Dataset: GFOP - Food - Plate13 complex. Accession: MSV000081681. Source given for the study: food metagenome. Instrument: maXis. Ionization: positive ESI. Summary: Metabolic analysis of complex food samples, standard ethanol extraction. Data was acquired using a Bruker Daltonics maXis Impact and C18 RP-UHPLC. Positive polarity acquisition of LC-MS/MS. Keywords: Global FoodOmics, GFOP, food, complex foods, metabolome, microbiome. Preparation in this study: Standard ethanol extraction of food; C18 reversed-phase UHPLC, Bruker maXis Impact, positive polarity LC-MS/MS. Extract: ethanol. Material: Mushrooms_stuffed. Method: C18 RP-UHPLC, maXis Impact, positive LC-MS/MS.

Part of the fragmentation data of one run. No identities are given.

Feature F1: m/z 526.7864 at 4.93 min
m/z 70.0672 (I=4.77), m/z 72.0827 (I=5.73), m/z 120.0827 (I=100.00), m/z 121.0862 (I=9.48), m/z 141.1046 (I=8.33), m/z 166.0892 (I=40.48), m/z 167.0926 (I=4.80), m/z 169.1000 (I=18.23), m/z 199.1114 (I=21.36), m/z 201.1271 (I=5.64), m/z 217.1380 (I=40.31), m/z 218.1401 (I=7.38), m/z 219.1528 (I=43.75), m/z 220.1561 (I=5.08), m/z 227.1064 (I=55.32), m/z 228.1092 (I=7.86), m/z 245.1333 (I=35.82), m/z 246.1358 (I=7.68), m/z 247.1493 (I=29.30), m/z 265.1596 (I=11.21), m/z 288.1754 (I=4.34), m/z 296.1647 (I=5.33), m/z 298.1823 (I=5.30), m/z 316.1722 (I=12.95), m/z 318.1883 (I=13.50), m/z 326.1772 (I=18.93), m/z 342.1875 (I=3.85), m/z 344.2013 (I=3.74), m/z 374.1761 (I=8.58), m/z 415.2414 (I=9.91), m/z 420.2369 (I=4.31), m/z 443.2380 (I=6.43), m/z 471.2325 (I=20.68), m/z 472.2359 (I=6.12), m/z 473.2484 (I=5.75), m/z 491.2606 (I=7.17)

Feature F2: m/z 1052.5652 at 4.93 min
m/z 120.0828 (I=4.62), m/z 217.1376 (I=10.19), m/z 219.1528 (I=4.03), m/z 227.1069 (I=19.75), m/z 245.1329 (I=11.02), m/z 247.1487 (I=7.20), m/z 265.1595 (I=5.19), m/z 316.1723 (I=9.00), m/z 318.1873 (I=9.75), m/z 326.1774 (I=28.30), m/z 327.1809 (I=5.13), m/z 415.2421 (I=8.37), m/z 471.2332 (I=15.56), m/z 472.2355 (I=4.20), m/z 473.2483 (I=6.90), m/z 491.2601 (I=100.00), m/z 492.2632 (I=27.27), m/z 493.2652 (I=4.56), m/z 534.3187 (I=9.58), m/z 542.3023 (I=3.92), m/z 562.3130 (I=18.13), m/z 563.3173 (I=6.73), m/z 570.3027 (I=18.63), m/z 571.3063 (I=6.62), m/z 638.3320 (I=5.43), m/z 641.3433 (I=4.80), m/z 735.3848 (I=97.95), m/z 736.3885 (I=45.26), m/z 737.3910 (I=10.85), m/z 788.4113 (I=8.14), m/z 789.4141 (I=3.91), m/z 806.4235 (I=27.64), m/z 807.4274 (I=12.60), m/z 887.4827 (I=19.08), m/z 888.4855 (I=10.21), m/z 1052.5642 (I=92.29)

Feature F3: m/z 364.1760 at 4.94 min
m/z 72.0832 (I=2.87), m/z 93.0724 (I=2.43), m/z 103.0560 (I=17.02), m/z 120.0827 (I=100.00), m/z 121.0855 (I=10.91), m/z 166.0906 (I=2.13), m/z 171.0796 (I=2.26), m/z 219.1554 (I=2.54), m/z 221.0961 (I=2.06), m/z 222.1057 (I=5.65), m/z 228.1074 (I=5.62), m/z 230.1039 (I=2.11), m/z 262.1259 (I=6.39), m/z 275.1337 (I=5.35), m/z 277.1190 (I=3.16), m/z 284.1394 (I=4.28), m/z 285.1330 (I=5.44), m/z 294.1430 (I=2.33), m/z 301.0924 (I=2.05), m/z 317.1431 (I=6.52), m/z 319.1046 (I=3.06), m/z 326.1521 (I=42.16), m/z 326.6511 (I=11.92), m/z 327.1512 (I=2.93), m/z 335.1593 (I=2.86), m/z 340.1480 (I=2.62), m/z 341.1530 (I=4.01), m/z 349.1540 (I=5.33), m/z 349.6574 (I=2.20)

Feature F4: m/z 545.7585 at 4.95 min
m/z 120.0829 (I=25.02), m/z 166.0893 (I=3.85), m/z 219.1529 (I=2.49), m/z 228.1084 (I=2.52), m/z 287.1379 (I=3.61), m/z 326.1526 (I=6.27), m/z 326.6534 (I=3.95), m/z 335.1646 (I=16.61), m/z 335.6657 (I=8.21), m/z 336.1671 (I=3.18), m/z 348.6703 (I=5.81), m/z 349.1656 (I=10.89), m/z 349.6618 (I=2.94), m/z 358.1670 (I=28.61), m/z 358.6698 (I=12.95), m/z 359.1681 (I=2.65), m/z 390.6826 (I=6.99), m/z 391.1757 (I=5.95), m/z 399.6865 (I=100.00), m/z 400.1884 (I=51.17), m/z 400.6894 (I=9.77), m/z 401.1933 (I=2.79), m/z 413.6855 (I=37.79), m/z 414.1852 (I=18.21), m/z 414.6880 (I=5.09), m/z 422.6895 (I=19.37), m/z 423.1896 (I=11.63), m/z 423.6918 (I=4.43), m/z 449.2205 (I=6.91), m/z 449.7205 (I=3.20), m/z 463.2171 (I=2.62), m/z 463.7237 (I=2.84), m/z 472.2256 (I=25.66), m/z 472.7256 (I=12.04), m/z 473.2264 (I=7.60), m/z 545.7589 (I=39.60)

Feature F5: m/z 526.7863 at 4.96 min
m/z 70.0671 (I=9.15), m/z 72.0826 (I=7.33), m/z 120.0828 (I=100.00), m/z 121.0861 (I=9.31), m/z 141.1047 (I=9.30), m/z 166.0896 (I=34.08), m/z 167.0925 (I=3.52), m/z 169.1006 (I=17.93), m/z 199.1119 (I=22.06), m/z 200.1136 (I=3.65), m/z 201.1269 (I=4.70), m/z 217.1380 (I=42.07), m/z 218.1405 (I=8.28), m/z 219.1531 (I=37.57), m/z 220.1562 (I=5.24), m/z 227.1068 (I=49.10), m/z 228.1098 (I=6.98), m/z 245.1334 (I=33.20), m/z 246.1362 (I=5.51), m/z 247.1487 (I=26.76), m/z 248.1525 (I=3.50), m/z 265.1590 (I=6.38), m/z 288.1765 (I=4.06), m/z 296.1662 (I=4.44), m/z 298.1739 (I=3.63), m/z 300.1772 (I=3.05), m/z 316.1726 (I=9.06), m/z 318.1869 (I=10.09), m/z 326.1778 (I=11.40), m/z 374.1801 (I=10.25), m/z 392.2044 (I=3.10), m/z 415.2433 (I=7.17), m/z 471.2336 (I=12.94), m/z 472.2366 (I=4.03), m/z 473.2488 (I=4.58), m/z 491.2612 (I=4.25)

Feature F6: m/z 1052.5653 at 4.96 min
m/z 120.0829 (I=5.83), m/z 217.1377 (I=10.75), m/z 219.1528 (I=4.59), m/z 227.1071 (I=25.20), m/z 245.1330 (I=12.73), m/z 247.1490 (I=7.57), m/z 265.1599 (I=5.16), m/z 296.1658 (I=4.07), m/z 316.1719 (I=10.13), m/z 318.1867 (I=10.39), m/z 326.1774 (I=30.42), m/z 327.1808 (I=5.46), m/z 415.2429 (I=9.16), m/z 471.2332 (I=15.93), m/z 472.2355 (I=4.17), m/z 473.2480 (I=7.06), m/z 491.2598 (I=100.00), m/z 492.2627 (I=25.54), m/z 493.2651 (I=4.57), m/z 534.3174 (I=9.84), m/z 542.2767 (I=4.16), m/z 562.3132 (I=16.27), m/z 563.3167 (I=6.23), m/z 570.3034 (I=17.36), m/z 571.3062 (I=6.22), m/z 638.3306 (I=5.48), m/z 641.3409 (I=4.78), m/z 735.3850 (I=84.57), m/z 736.3881 (I=36.79), m/z 737.3910 (I=8.39), m/z 788.4121 (I=7.68), m/z 806.4231 (I=23.57), m/z 807.4254 (I=10.75), m/z 887.4829 (I=15.37), m/z 888.4872 (I=8.46), m/z 1052.5646 (I=64.11)

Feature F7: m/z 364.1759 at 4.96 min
m/z 72.0835 (I=2.27), m/z 103.0566 (I=18.75), m/z 105.0453 (I=2.66), m/z 120.0829 (I=100.00), m/z 121.0873 (I=12.70), m/z 133.0329 (I=3.15), m/z 166.0939 (I=3.34), m/z 171.0842 (I=2.63), m/z 219.1498 (I=2.63), m/z 221.0978 (I=3.40), m/z 222.1034 (I=6.17), m/z 226.0844 (I=2.29), m/z 228.1055 (I=3.43), m/z 235.1010 (I=2.35), m/z 244.0993 (I=2.10), m/z 247.0945 (I=2.71), m/z 262.1262 (I=4.56), m/z 275.1326 (I=3.32), m/z 284.1359 (I=4.87), m/z 285.1320 (I=6.69), m/z 291.1195 (I=2.38), m/z 294.1359 (I=3.15), m/z 303.1469 (I=3.49), m/z 317.1425 (I=5.59), m/z 319.1029 (I=2.38), m/z 320.1194 (I=2.10), m/z 326.1529 (I=29.39), m/z 326.6538 (I=10.57), m/z 327.1561 (I=2.79), m/z 340.1464 (I=3.46), m/z 341.1547 (I=4.09), m/z 342.1490 (I=2.43), m/z 349.1555 (I=3.29), m/z 358.1648 (I=2.93)

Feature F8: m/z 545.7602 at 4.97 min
m/z 72.0821 (I=5.94), m/z 120.0811 (I=32.32), m/z 166.0910 (I=5.22), m/z 219.1510 (I=7.39), m/z 326.1565 (I=5.53), m/z 335.1595 (I=13.21), m/z 348.6516 (I=5.94), m/z 349.1528 (I=5.29), m/z 358.1666 (I=20.61), m/z 358.6716 (I=13.64), m/z 359.1721 (I=8.71), m/z 399.6850 (I=100.00), m/z 400.1877 (I=37.48), m/z 400.6925 (I=9.61), m/z 413.6841 (I=41.75), m/z 414.1870 (I=15.20), m/z 422.6894 (I=24.02), m/z 423.1931 (I=5.94), m/z 423.6929 (I=6.19), m/z 449.2215 (I=5.17), m/z 463.2148 (I=7.09), m/z 472.2251 (I=20.84), m/z 472.7228 (I=9.55), m/z 545.7611 (I=38.13)

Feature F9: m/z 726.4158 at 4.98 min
m/z 86.0973 (I=13.66), m/z 101.0722 (I=11.46), m/z 150.0612 (I=29.66), m/z 169.1365 (I=45.63), m/z 197.1316 (I=70.75), m/z 198.1373 (I=11.77), m/z 199.1105 (I=45.02), m/z 227.1066 (I=100.00), m/z 228.1104 (I=18.13), m/z 245.1330 (I=12.78), m/z 249.1315 (I=37.33), m/z 295.1955 (I=21.68), m/z 296.2033 (I=93.46), m/z 297.2065 (I=15.42), m/z 326.1775 (I=54.30), m/z 327.1847 (I=9.66), m/z 342.1896 (I=32.47), m/z 358.2203 (I=11.08), m/z 367.2800 (I=11.80), m/z 393.2562 (I=16.27), m/z 395.2720 (I=49.56), m/z 396.2735 (I=14.00), m/z 425.2772 (I=13.28), m/z 425.7714 (I=11.61), m/z 427.2796 (I=11.90), m/z 455.2736 (I=33.11), m/z 456.2816 (I=12.46), m/z 472.3007 (I=17.03), m/z 475.2310 (I=63.77), m/z 476.2372 (I=15.70), m/z 486.2820 (I=12.02), m/z 492.3267 (I=19.10), m/z 493.3308 (I=11.93), m/z 555.3428 (I=13.44), m/z 583.3333 (I=59.96), m/z 584.3378 (I=27.59)

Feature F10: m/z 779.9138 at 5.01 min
m/z 72.0824 (I=4.75), m/z 86.0982 (I=11.19), m/z 120.0837 (I=8.26), m/z 159.0953 (I=100.00), m/z 160.0992 (I=13.57), m/z 185.1691 (I=5.21), m/z 187.0921 (I=6.54), m/z 205.1225 (I=22.40), m/z 213.1629 (I=6.03), m/z 226.1237 (I=8.58), m/z 312.1638 (I=3.59), m/z 313.1578 (I=12.56), m/z 352.1690 (I=3.56), m/z 370.1754 (I=5.29), m/z 406.1792 (I=3.53), m/z 439.1994 (I=3.59), m/z 456.2253 (I=4.65), m/z 467.1983 (I=3.96), m/z 470.2501 (I=24.39), m/z 471.2538 (I=8.58), m/z 484.2271 (I=12.25), m/z 485.2318 (I=4.92), m/z 498.2446 (I=34.91), m/z 499.2481 (I=8.13), m/z 517.2199 (I=4.70), m/z 519.2672 (I=4.20), m/z 520.2679 (I=4.60), m/z 603.3011 (I=11.27), m/z 614.2730 (I=3.59), m/z 631.2909 (I=15.67), m/z 632.3011 (I=7.01), m/z 716.3774 (I=5.02), m/z 726.3615 (I=4.06), m/z 727.3489 (I=8.07), m/z 744.3748 (I=14.95), m/z 745.3802 (I=5.39)

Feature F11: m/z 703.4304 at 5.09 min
m/z 70.0676 (I=13.62), m/z 72.0837 (I=9.84), m/z 86.0980 (I=76.12), m/z 87.1010 (I=9.20), m/z 101.0729 (I=10.49), m/z 118.0899 (I=14.21), m/z 136.0789 (I=100.00), m/z 137.0814 (I=9.69), m/z 169.1355 (I=25.12), m/z 181.1004 (I=36.72), m/z 183.1545 (I=30.44), m/z 197.1359 (I=16.02), m/z 199.1843 (I=82.37), m/z 211.1489 (I=24.27), m/z 227.1806 (I=83.89), m/z 228.1817 (I=17.25), m/z 230.1194 (I=11.66), m/z 231.1750 (I=85.79), m/z 258.1144 (I=41.14), m/z 275.1060 (I=12.61), m/z 292.1344 (I=67.92), m/z 293.1366 (I=12.83), m/z 310.2169 (I=8.78), m/z 324.2307 (I=9.16), m/z 371.2000 (I=9.10), m/z 390.2507 (I=22.30), m/z 405.2268 (I=21.45), m/z 407.2718 (I=9.53), m/z 421.1795 (I=43.38), m/z 422.1827 (I=12.67), m/z 518.3065 (I=20.32), m/z 534.2693 (I=22.24), m/z 647.3538 (I=45.02), m/z 648.3535 (I=17.35), m/z 683.4093 (I=16.66)

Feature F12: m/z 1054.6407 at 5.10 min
m/z 136.0787 (I=35.42), m/z 181.1013 (I=11.22), m/z 183.1517 (I=9.11), m/z 199.1845 (I=23.68), m/z 211.1490 (I=9.23), m/z 227.1804 (I=32.74), m/z 231.1744 (I=9.69), m/z 258.1147 (I=21.79), m/z 292.1358 (I=37.50), m/z 326.1786 (I=9.94), m/z 390.2474 (I=15.98), m/z 405.2222 (I=10.44), m/z 407.2740 (I=10.11), m/z 421.1829 (I=36.06), m/z 422.1848 (I=10.17), m/z 441.3171 (I=31.57), m/z 442.3214 (I=9.63), m/z 518.3091 (I=27.81), m/z 519.3072 (I=9.90), m/z 534.2695 (I=21.85), m/z 619.3593 (I=12.54), m/z 647.3542 (I=63.23), m/z 648.3555 (I=22.74), m/z 730.9662 (I=12.45), m/z 731.4709 (I=8.77), m/z 843.4830 (I=11.87), m/z 882.4550 (I=9.15), m/z 898.5724 (I=10.55), m/z 939.0596 (I=16.56), m/z 939.5593 (I=14.56), m/z 940.0605 (I=9.77), m/z 956.5643 (I=14.89), m/z 995.5974 (I=7.96), m/z 996.1066 (I=12.68), m/z 1052.5703 (I=9.63), m/z 1054.6384 (I=100.00)
